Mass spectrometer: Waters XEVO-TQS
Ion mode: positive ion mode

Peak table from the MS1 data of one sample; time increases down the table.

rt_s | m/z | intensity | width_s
395 | 59.844 | 1.4e7 | 10
395 | 327.522 | 1.4e7 | 14
395 | 59.972 | 1.4e7 | 12
395 | 59.651 | 1.3e7 | 8
395 | 837.794 | 1.3e7 | 29
395 | 60.228 | 1.2e7 | 16
395 | 60.292 | 1.1e7 | 10
395 | 58.434 | 1.1e7 | 8
397 | 58.883 | 5.1e7 | 14
397 | 59.075 | 5.1e7 | 12
397 | 59.139 | 4.8e7 | 16
397 | 148.031 | 3.6e7 | 6
397 | 147.711 | 3.4e7 | 8
397 | 836.578 | 3.2e7 | 33
397 | 837.090 | 2.7e7 | 27
397 | 56.001 | 2.7e7 | 12
397 | 59.395 | 2.7e7 | 12
397 | 55.937 | 2.7e7 | 12
397 | 836.130 | 2.6e7 | 41
397 | 836.706 | 2.5e7 | 33
397 | 836.770 | 2.4e7 | 33
397 | 55.873 | 2.3e7 | 16
397 | 837.026 | 2.3e7 | 31
397 | 837.282 | 2.3e7 | 31
397 | 837.410 | 2.2e7 | 33
397 | 55.616 | 2.2e7 | 10
397 | 836.898 | 2.2e7 | 31
397 | 836.834 | 2.0e7 | 33
397 | 55.681 | 2.0e7 | 12
397 | 837.538 | 1.9e7 | 31
397 | 56.257 | 1.9e7 | 12
397 | 837.346 | 1.9e7 | 31
397 | 836.962 | 1.9e7 | 31
397 | 837.602 | 1.8e7 | 29
397 | 83.028 | 1.8e7 | 8
397 | 147.519 | 1.7e7 | 12
397 | 83.092 | 1.6e7 | 8
397 | 83.156 | 1.6e7 | 8
397 | 82.964 | 1.6e7 | 8
397 | 83.220 | 1.6e7 | 8
397 | 82.900 | 1.6e7 | 8
397 | 838.178 | 1.5e7 | 24
397 | 837.666 | 1.4e7 | 29
397 | 60.100 | 1.4e7 | 12
397 | 83.348 | 1.4e7 | 8
397 | 82.836 | 1.4e7 | 8
397 | 838.242 | 1.2e7 | 27
397 | 82.708 | 1.2e7 | 8
399 | 362.547 | 1.2e8 | 10
399 | 657.832 | 1.2e8 | 12
399 | 657.768 | 1.2e8 | 10
399 | 655.911 | 1.2e8 | 18
399 | 656.359 | 1.1e8 | 20
399 | 657.896 | 9.8e7 | 12
399 | 655.975 | 9.5e7 | 18
399 | 658.664 | 9.2e7 | 12
399 | 656.103 | 9.2e7 | 18
399 | 656.295 | 9.1e7 | 18
399 | 658.600 | 8.9e7 | 14
399 | 658.792 | 8.4e7 | 14
399 | 657.960 | 8.4e7 | 12
399 | 658.536 | 8.3e7 | 12
399 | 656.167 | 8.3e7 | 20
399 | 658.856 | 8.2e7 | 16
399 | 656.231 | 8.1e7 | 18
399 | 656.039 | 8.0e7 | 20
399 | 658.920 | 8.0e7 | 16
399 | 659.112 | 7.5e7 | 12
399 | 659.176 | 7.2e7 | 12
399 | 658.472 | 7.0e7 | 14
399 | 658.984 | 6.9e7 | 14
399 | 658.088 | 6.9e7 | 16
399 | 659.240 | 6.8e7 | 12
399 | 658.152 | 6.4e7 | 14
399 | 658.024 | 6.3e7 | 16
399 | 658.280 | 6.3e7 | 10
399 | 658.216 | 5.9e7 | 12
399 | 659.624 | 5.3e7 | 8
399 | 659.432 | 5.1e7 | 14
399 | 659.368 | 4.9e7 | 14
399 | 659.560 | 4.5e7 | 10
399 | 659.689 | 4.3e7 | 10
399 | 659.816 | 3.8e7 | 10
399 | 659.881 | 3.3e7 | 10
399 | 147.903 | 3.2e7 | 8
399 | 148.095 | 3.2e7 | 6
399 | 147.839 | 3.0e7 | 6
399 | 836.194 | 2.8e7 | 33
399 | 147.775 | 2.8e7 | 6
399 | 660.009 | 2.5e7 | 10
399 | 56.065 | 2.4e7 | 12
399 | 56.129 | 2.4e7 | 12
399 | 55.745 | 2.3e7 | 16
399 | 147.583 | 2.2e7 | 8
399 | 56.193 | 2.1e7 | 12
399 | 327.458 | 2.0e7 | 14
399 | 56.321 | 2.0e7 | 10
399 | 55.809 | 1.9e7 | 14
399 | 660.137 | 1.8e7 | 12
399 | 660.713 | 1.8e7 | 12
